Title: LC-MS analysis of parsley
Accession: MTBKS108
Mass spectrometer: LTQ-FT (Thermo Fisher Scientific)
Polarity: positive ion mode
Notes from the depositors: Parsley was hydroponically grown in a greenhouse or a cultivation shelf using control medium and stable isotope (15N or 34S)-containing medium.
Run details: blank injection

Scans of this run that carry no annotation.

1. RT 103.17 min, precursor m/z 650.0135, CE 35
# peak_mz	INTENSITY
311.125	143
363.337	105
377.402	96
403.287	126
433.273	127
447.403	96
463.461	113
473.478	109
475.334	216
477.354	168
489.311	140
491.289	187
501.281	98
517.274	169
519.403	123
529.673	88
531.524	147
533.380	109
535.493	103
536.926	122
545.614	103
547.207	88
549.445	194
559.286	114
561.266	344
575.251	309
589.361	809
590.400	119
591.461	384
592.313	101
593.398	697
603.214	94
613.406	111
615.420	123
631.441	1000
632.432	348

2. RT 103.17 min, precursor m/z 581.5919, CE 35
# peak_mz	INTENSITY
263.217	170
277.088	216
293.174	160
295.261	135
321.208	174
335.253	150
337.299	209
349.267	369
351.272	239
353.228	149
379.469	128
393.216	375
407.398	196
409.458	333
433.415	127
435.225	281
437.206	171
449.075	245
451.354	283
461.367	184
463.379	297
465.236	241
467.328	126
479.308	176
493.447	279
507.233	166
519.389	144
521.383	1000
523.285	333
535.302	197
536.354	167
537.389	182
545.615	135
550.336	187
563.407	875
564.167	234

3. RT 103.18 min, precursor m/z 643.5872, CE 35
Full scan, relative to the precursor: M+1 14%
# peak_mz	INTENSITY
252.980	136
265.231	87
308.984	107
335.360	127
337.280	102
341.211	127
397.232	133
399.359	108
409.312	140
411.287	139
413.015	193
447.338	99
455.362	128
457.355	99
494.809	80
495.535	98
511.304	223
527.439	111
539.510	142
541.427	128
543.492	103
545.357	114
555.378	267
568.814	80
569.540	121
581.409	187
583.607	442
585.537	546
597.697	279
599.544	275
607.434	123
609.029	113
611.464	126
616.079	93
625.361	1000
626.455	213

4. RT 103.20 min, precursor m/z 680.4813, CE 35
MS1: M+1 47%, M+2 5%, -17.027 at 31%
# peak_mz	INTENSITY
237.083	76
246.849	68
255.104	76
308.156	84
370.276	65
378.260	90
399.804	177
407.445	80
480.426	121
520.494	204
532.532	95
533.333	95
536.097	87
540.603	75
548.439	137
549.444	88
550.485	97
561.521	67
574.453	88
584.963	115
592.213	172
598.433	73
603.620	105
604.931	123
606.240	167
608.254	96
616.960	86
619.868	138
620.510	304
622.352	136
630.574	156
631.494	189
634.429	217
649.430	207
661.437	307
662.569	1000

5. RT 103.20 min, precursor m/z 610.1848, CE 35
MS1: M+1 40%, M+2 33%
# peak_mz	INTENSITY
221.200	55
223.132	57
267.050	195
268.168	97
269.038	133
281.106	87
283.253	307
284.204	116
286.911	48
311.212	62
324.780	62
337.419	44
354.306	60
355.098	367
356.268	399
357.163	1000
372.907	57
409.441	49
419.664	49
435.365	41
462.309	48
465.541	43
479.248	68
497.997	58
520.418	60
544.271	46
548.358	54
550.737	49
551.529	98
552.247	44
562.418	59
568.041	58
575.898	56
580.285	74
593.540	262
594.552	88

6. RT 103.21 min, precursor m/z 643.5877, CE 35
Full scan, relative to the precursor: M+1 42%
# peak_mz	INTENSITY
197.068	95
235.054	65
265.093	147
297.053	63
335.361	70
349.003	66
351.138	67
381.400	108
415.202	86
439.459	111
443.347	90
445.400	78
453.368	93
457.478	110
465.209	121
467.404	63
469.406	73
471.340	71
473.401	70
497.380	65
499.293	102
515.333	67
527.513	91
531.232	76
551.260	123
555.403	517
567.607	87
569.316	228
581.517	119
583.162	235
585.498	379
597.523	123
599.524	288
609.074	79
625.556	1000
626.310	112

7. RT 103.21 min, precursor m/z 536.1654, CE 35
# peak_mz	INTENSITY
221.143	28
281.093	980
297.045	23
298.809	105
321.306	23
417.439	28
433.402	23
447.193	49
461.418	28
475.297	129
476.297	35
477.420	73
478.259	39
502.489	149
503.093	581
517.374	106
518.207	113
518.879	1000

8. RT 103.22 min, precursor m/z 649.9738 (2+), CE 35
# peak_mz	INTENSITY
269.404	106
279.094	90
387.251	89
389.439	87
403.232	219
419.343	131
433.339	175
435.315	93
461.469	378
471.428	86
475.483	145
477.475	153
481.254	101
491.381	258
503.425	87
519.263	144
530.719	83
531.494	200
533.590	100
535.263	81
537.289	264
543.441	111
545.493	98
547.456	121
549.505	94
561.581	414
575.416	232
587.056	128
589.427	633
591.427	287
592.540	377
593.447	956
605.462	138
615.461	87
631.401	1000
632.589	324

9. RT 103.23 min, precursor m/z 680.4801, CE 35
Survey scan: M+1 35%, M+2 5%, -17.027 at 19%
# peak_mz	INTENSITY
267.172	120
297.225	141
311.147	92
317.339	90
353.057	89
393.050	107
404.107	215
408.265	112
424.167	149
472.275	106
490.870	193
508.050	109
520.807	132
548.322	288
552.192	109
561.604	217
564.426	114
571.365	97
576.338	94
603.532	89
604.373	145
605.600	101
606.515	428
612.444	190
613.621	113
620.187	340
620.839	135
622.396	225
624.272	312
631.468	94
646.418	129
648.325	104
649.351	124
661.958	1000
662.608	689
663.478	110

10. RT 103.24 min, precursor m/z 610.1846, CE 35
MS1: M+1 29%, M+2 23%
# peak_mz	INTENSITY
221.181	71
223.022	50
267.018	143
269.171	136
281.074	41
283.104	240
283.722	84
307.676	45
312.232	52
355.029	685
356.045	382
357.127	1000
365.356	82
367.113	34
372.207	50
383.341	58
409.930	80
416.121	55
416.922	39
421.326	38
424.358	38
437.317	39
479.292	61
481.219	46
486.103	34
512.514	42
527.617	36
535.206	41
538.246	65
551.595	92
553.400	43
562.142	74
578.898	63
593.201	153
594.346	116
595.011	34

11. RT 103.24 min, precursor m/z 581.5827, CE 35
# peak_mz	INTENSITY
293.219	136
307.341	180
309.312	130
319.298	174
335.178	163
349.305	220
351.216	429
353.386	227
365.194	122
393.233	313
395.201	153
409.352	123
411.163	176
419.152	135
421.459	136
423.298	228
433.185	348
449.268	209
451.351	194
461.302	180
463.383	323
465.381	149
467.270	117
477.144	168
479.219	148
492.922	184
493.542	590
507.198	464
519.427	117
521.473	686
523.414	410
535.339	345
545.575	132
546.511	143
550.463	122
563.333	1000

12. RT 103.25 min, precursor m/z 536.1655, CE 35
# peak_mz	INTENSITY
281.077	826
377.421	37
415.094	36
447.427	34
461.428	27
473.307	22
475.418	94
476.452	31
477.389	32
502.971	628
517.492	124
518.841	1000

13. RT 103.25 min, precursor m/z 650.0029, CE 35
# peak_mz	INTENSITY
363.182	114
375.313	81
391.213	164
393.406	86
443.220	91
445.186	117
459.314	116
461.223	208
463.194	102
475.481	147
477.528	139
479.560	77
481.041	92
489.364	94
491.415	82
503.533	76
519.501	138
533.478	116
535.475	102
537.454	110
545.310	103
547.385	143
549.338	127
559.473	111
561.532	233
575.693	169
587.476	285
588.684	110
589.428	731
591.350	266
592.482	127
593.361	965
594.338	89
603.473	133
631.541	1000
632.577	268

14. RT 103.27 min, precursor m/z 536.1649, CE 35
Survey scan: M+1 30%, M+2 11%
# peak_mz	INTENSITY
221.138	25
281.039	942
298.163	37
298.826	47
343.093	23
377.369	26
414.985	22
433.335	29
435.527	22
447.661	31
461.199	39
473.472	35
475.486	111
476.418	32
477.464	61
502.958	490
517.392	193
518.788	1000

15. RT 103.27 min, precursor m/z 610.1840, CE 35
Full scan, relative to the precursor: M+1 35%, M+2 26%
# peak_mz	INTENSITY
221.078	89
222.155	53
266.983	182
268.138	62
269.116	155
280.817	69
281.979	102
282.845	106
296.226	35
311.279	132
331.358	63
355.151	642
356.133	357
357.043	1000
365.422	109
371.032	34
379.365	50
382.363	36
418.825	36
423.234	74
427.508	46
437.197	56
453.113	59
481.230	36
509.315	51
521.503	34
523.501	42
551.410	87
552.708	91
553.581	64
554.366	32
555.510	52
562.363	95
565.813	41
593.703	178
594.542	123

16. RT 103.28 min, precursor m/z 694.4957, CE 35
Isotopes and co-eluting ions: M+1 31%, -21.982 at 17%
# peak_mz	INTENSITY
564.331	23
606.820	34
607.542	62
620.546	36
627.259	21
633.884	55
634.664	64
644.810	26
649.267	55
663.288	1000
664.105	21
675.753	75

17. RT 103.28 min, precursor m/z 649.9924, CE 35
# peak_mz	INTENSITY
351.332	70
377.402	61
387.320	114
391.412	77
405.432	125
421.496	84
431.211	68
435.415	86
461.350	107
463.226	60
475.511	176
479.335	69
489.247	118
491.420	128
517.496	104
519.543	171
529.444	66
531.525	61
533.496	91
535.269	61
537.372	160
549.451	118
559.624	63
561.394	226
575.278	194
587.458	75
589.378	540
591.534	140
592.713	89
593.382	1000
594.695	75
603.444	103
613.493	92
614.957	65
631.362	781
632.400	205

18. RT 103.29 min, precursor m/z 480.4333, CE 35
# peak_mz	INTENSITY
149.077	105
169.052	75
203.169	51
208.073	58
238.136	50
239.098	117
249.025	51
249.962	73
252.929	79
267.139	61
280.134	62
293.208	122
295.142	78
320.304	82
336.190	58
337.196	73
350.315	236
364.440	80
378.106	112
392.293	134
393.120	86
406.283	59
418.381	112
420.286	342
421.333	61
422.499	307
423.438	68
434.469	117
435.312	104
436.386	121
444.499	229
445.305	63
449.328	362
462.351	1000
463.168	314
471.115	61

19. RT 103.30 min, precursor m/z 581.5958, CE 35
# peak_mz	INTENSITY
293.092	177
295.361	152
309.226	93
331.256	98
335.192	142
337.322	94
349.178	211
351.214	113
377.305	175
393.319	106
395.322	185
407.224	110
409.290	361
421.502	103
423.327	108
433.458	104
435.449	222
447.398	127
449.188	197
463.374	133
467.283	159
477.279	198
479.331	140
481.418	138
493.355	296
507.182	285
519.460	200
521.229	1000
523.068	105
523.829	108
537.391	136
545.337	93
549.406	97
550.539	148
563.360	815
564.514	110

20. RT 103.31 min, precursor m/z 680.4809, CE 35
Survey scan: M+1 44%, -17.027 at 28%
# peak_mz	INTENSITY
253.160	225
341.224	240
377.258	372
387.370	268
393.240	184
425.231	187
427.218	177
433.116	261
435.301	294
437.207	296
449.317	334
455.211	181
461.382	193
467.548	216
479.234	274
493.298	408
507.334	353
521.271	312
523.381	196
537.302	217
549.503	341
551.296	302
565.481	187
573.316	217
593.364	764
607.378	758
617.351	270
621.315	1000
623.495	494
631.500	230
637.385	193
649.097	370
650.474	238
662.783	578
663.530	894
664.575	177

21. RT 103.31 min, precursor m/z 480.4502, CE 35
# peak_mz	INTENSITY
180.908	69
239.000	109
250.985	223
263.124	96
264.331	80
267.222	58
276.093	67
295.112	89
306.308	100
307.128	98
321.171	72
348.274	175
362.424	72
376.220	67
380.304	101
389.284	59
390.042	115
393.333	85
402.976	75
403.885	156
416.727	114
418.460	69
420.321	404
421.312	126
422.431	302
423.358	190
431.071	60
434.417	144
436.376	107
439.344	68
444.175	170
445.105	70
449.238	299
462.342	1000
463.326	457
471.455	100

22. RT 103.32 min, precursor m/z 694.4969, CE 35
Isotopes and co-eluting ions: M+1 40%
# peak_mz	INTENSITY
551.456	28
559.599	21
564.334	36
607.267	108
620.276	21
634.490	46
636.406	41
649.279	123
663.290	1000
675.640	40
676.456	113
677.300	30

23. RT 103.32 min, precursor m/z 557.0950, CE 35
# peak_mz	INTENSITY
195.071	186
237.024	227
253.116	224
267.193	285
295.272	363
309.128	240
311.201	191
325.192	194
329.363	199
340.333	232
350.760	182
367.114	489
369.314	226
383.363	249
409.194	246
425.361	402
426.239	187
427.378	169
453.463	215
466.828	167
482.566	221
489.412	341
493.299	272
496.426	246
497.341	282
498.171	186
499.355	464
507.161	628
510.444	264
513.469	254
520.654	500
521.414	475
524.583	193
525.275	532
538.720	1000
539.473	536

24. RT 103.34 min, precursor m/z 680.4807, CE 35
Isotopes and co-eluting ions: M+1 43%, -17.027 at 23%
# peak_mz	INTENSITY
321.218	166
379.216	185
391.320	211
393.259	167
423.306	212
424.318	272
435.395	253
437.279	175
449.318	472
451.334	250
461.418	174
477.305	163
489.407	181
491.350	348
493.216	217
503.009	174
523.181	294
549.470	440
551.392	387
563.360	234
568.718	211
577.369	220
579.507	294
581.522	217
593.426	460
607.220	619
617.566	354
619.226	203
621.547	1000
623.414	405
625.102	322
631.484	390
645.625	193
649.334	404
662.979	620
663.710	688

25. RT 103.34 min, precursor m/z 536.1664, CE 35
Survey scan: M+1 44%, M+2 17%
# peak_mz	INTENSITY
281.197	1000
282.114	766
293.215	51
298.145	31
299.018	75
299.823	88
305.270	37
307.345	30
309.270	27
323.006	59
335.366	30
349.206	36
363.243	38
365.396	38
377.196	29
379.203	42
389.258	32
391.359	45
405.500	52
407.359	37
421.383	32
423.418	35
449.487	90
475.337	49
476.400	38
477.340	179
478.410	39
479.447	115
491.365	38
500.382	32
501.426	35
503.371	124
504.080	634
518.540	168
519.441	508
520.046	851

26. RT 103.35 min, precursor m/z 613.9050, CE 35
# peak_mz	INTENSITY
221.031	72
222.142	65
224.001	72
267.024	147
268.017	129
269.040	120
269.963	68
281.129	154
282.137	96
283.134	81
295.116	59
339.117	76
355.084	347
356.066	711
357.063	1000
358.091	943
367.246	113
371.417	61
372.277	63
409.246	63
425.429	68
427.288	82
441.242	68
481.323	145
483.316	75
524.773	72
525.464	69
539.375	105
553.429	191
555.349	135
564.805	60
567.351	59
569.837	66
580.020	114
595.466	216
596.369	83

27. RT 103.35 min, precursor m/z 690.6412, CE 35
# peak_mz	INTENSITY
257.982	92
263.311	93
295.164	85
305.118	85
318.013	101
338.729	105
417.379	92
420.300	109
471.199	134
487.517	138
502.251	170
503.750	114
504.653	175
546.397	101
547.375	143
560.620	171
571.547	125
572.478	208
576.018	200
590.479	188
602.059	258
602.814	217
603.553	142
604.973	121
605.637	95
616.648	154
628.591	128
629.859	222
630.538	977
632.835	601
644.699	181
646.481	412
654.455	127
660.574	85
672.427	1000
673.588	279

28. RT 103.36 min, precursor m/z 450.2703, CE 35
# peak_mz	INTENSITY
141.023	60
168.160	203
169.082	103
185.200	360
195.195	54
199.177	42
220.238	48
237.276	37
276.142	95
279.153	55
306.287	45
308.273	122
319.984	35
320.763	57
333.328	52
334.316	66
335.370	74
337.078	41
360.372	55
361.903	95
372.834	63
389.277	153
390.278	76
391.416	193
392.446	304
396.467	83
399.220	38
400.914	53
404.343	39
406.441	49
414.500	105
419.393	37
422.055	37
431.448	144
432.417	1000
433.414	374

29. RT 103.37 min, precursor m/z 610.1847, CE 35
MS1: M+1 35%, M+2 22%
# peak_mz	INTENSITY
221.161	48
267.055	189
281.079	107
284.979	24
296.280	73
355.094	1000
371.078	52
549.348	38
551.530	23
576.770	25
591.299	40
592.352	24

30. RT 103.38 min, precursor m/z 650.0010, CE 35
# peak_mz	INTENSITY
349.399	62
363.240	84
377.448	35
387.280	55
391.390	42
403.243	36
405.315	47
419.404	83
433.460	38
435.372	46
443.218	36
449.393	44
459.443	35
461.359	72
475.417	37
476.917	35
489.410	52
491.302	36
503.372	37
517.331	54
519.287	128
531.512	83
535.461	57
537.299	208
545.290	46
549.266	120
561.516	111
575.438	102
589.490	355
591.391	238
593.297	1000
594.427	46
603.368	62
613.378	47
631.404	371
632.271	144

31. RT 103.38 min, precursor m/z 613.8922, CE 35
# peak_mz	INTENSITY
195.134	66
221.209	73
222.111	69
223.114	98
267.037	281
268.051	185
269.164	208
270.043	76
282.105	115
283.123	148
322.904	63
349.378	64
351.088	127
355.117	503
356.101	1000
357.181	959
358.037	922
367.252	96
369.219	62
373.033	68
383.262	85
411.268	64
425.273	93
441.221	61
481.222	67
483.255	106
513.306	69
525.317	159
539.093	66
553.414	136
555.456	170
556.619	95
567.448	60
579.768	118
595.531	242
596.389	104

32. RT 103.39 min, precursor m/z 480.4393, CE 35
# peak_mz	INTENSITY
153.057	79
181.069	62
221.100	64
237.200	81
277.247	91
291.199	95
292.287	77
296.318	64
306.307	83
308.263	62
321.158	77
323.237	85
324.249	111
365.106	168
377.131	91
378.239	199
380.259	108
382.327	64
390.383	106
392.363	286
393.409	141
399.332	101
406.420	194
418.453	184
419.315	196
420.316	457
422.289	223
423.198	102
430.922	83
434.263	190
436.522	213
437.313	70
444.393	113
449.207	372
462.271	1000
463.266	215

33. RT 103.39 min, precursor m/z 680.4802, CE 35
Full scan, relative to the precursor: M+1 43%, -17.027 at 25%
# peak_mz	INTENSITY
267.116	115
311.232	157
329.263	158
353.258	119
383.269	123
405.243	218
406.913	120
433.487	127
449.384	202
477.493	137
479.486	122
490.527	153
491.379	137
493.367	192
495.179	129
523.565	156
535.717	210
549.106	172
551.354	415
565.620	210
569.332	117
577.585	151
579.391	281
589.279	142
593.388	281
607.201	316
619.556	128
621.402	624
623.263	276
631.377	206
632.010	121
644.946	161
647.319	136
649.287	191
662.429	203
663.386	1000

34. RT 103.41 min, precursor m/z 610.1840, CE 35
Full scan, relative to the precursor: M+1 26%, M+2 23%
# peak_mz	INTENSITY
221.116	61
267.017	192
281.027	115
284.966	24
355.052	1000
371.019	48
414.984	22
489.180	21
576.897	24
591.383	29
592.448	21

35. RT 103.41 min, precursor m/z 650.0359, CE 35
# peak_mz	INTENSITY
363.440	58
367.169	81
377.413	60
383.219	54
387.185	84
407.269	92
419.329	80
421.439	59
443.306	117
447.185	73
461.373	104
475.340	61
477.478	54
491.402	96
501.411	100
503.415	70
515.399	70
517.332	120
519.350	75
521.527	59
533.309	113
537.303	387
547.389	62
549.556	104
561.453	216
562.408	61
571.470	65
575.382	138
587.580	151
589.421	418
591.172	254
592.698	229
593.431	1000
594.421	66
631.394	480
632.564	180

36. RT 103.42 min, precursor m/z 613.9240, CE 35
# peak_mz	INTENSITY
223.034	94
235.065	70
267.107	123
267.994	152
269.005	147
281.170	71
282.165	139
283.214	81
284.110	102
294.978	69
323.209	104
351.308	69
355.011	477
356.057	758
357.015	977
358.088	1000
373.166	89
381.211	73
383.304	74
423.334	112
425.195	114
439.288	74
441.378	69
453.367	103
455.266	92
481.341	116
483.224	74
499.351	81
525.353	194
539.102	66
553.395	153
555.438	78
569.580	99
579.794	129
595.530	515
596.480	139

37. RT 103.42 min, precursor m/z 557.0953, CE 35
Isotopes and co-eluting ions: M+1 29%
# peak_mz	INTENSITY
195.171	167
251.299	216
255.179	313
265.161	183
279.052	165
295.232	220
309.182	288
311.092	223
335.380	187
351.003	261
365.409	191
397.150	242
409.468	184
411.400	226
425.375	402
437.392	175
453.390	186
465.323	168
467.034	238
469.344	335
471.432	169
482.077	210
483.250	321
485.426	169
489.277	172
493.199	327
496.340	349
497.307	262
498.654	171
499.411	278
507.162	492
520.712	176
521.385	223
525.284	435
538.630	1000
539.468	745

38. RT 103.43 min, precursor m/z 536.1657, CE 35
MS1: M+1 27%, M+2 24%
# peak_mz	INTENSITY
281.225	810
282.112	576
293.183	26
299.278	184
307.182	21
309.352	21
321.172	21
335.208	21
337.291	26
351.242	25
363.403	27
365.322	31
367.247	23
379.241	36
407.337	22
421.332	38
435.309	50
447.352	21
449.310	49
463.321	66
474.724	23
475.417	33
476.292	21
477.321	119
478.510	69
479.288	50
491.308	22
503.355	85
504.056	485
518.685	120
519.804	1000

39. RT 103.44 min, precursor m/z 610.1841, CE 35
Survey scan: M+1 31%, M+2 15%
# peak_mz	INTENSITY
221.057	46
267.006	208
281.004	123
284.985	47
296.290	140
355.074	1000
371.086	45
435.386	24
463.291	25
549.438	32
551.440	31
576.862	28
591.513	69
592.408	28

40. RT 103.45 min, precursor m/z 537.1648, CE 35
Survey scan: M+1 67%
# peak_mz	INTENSITY
251.272	22
281.158	765
282.115	572
291.284	23
297.854	27
298.915	51
309.248	21
323.211	21
335.320	24
359.677	23
363.236	38
364.993	30
379.177	31
407.036	38
419.304	22
433.509	28
449.428	50
463.234	40
474.559	20
475.480	28
476.351	31
477.351	98
478.543	35
479.359	59
503.251	78
503.969	421
505.501	32
519.841	1000
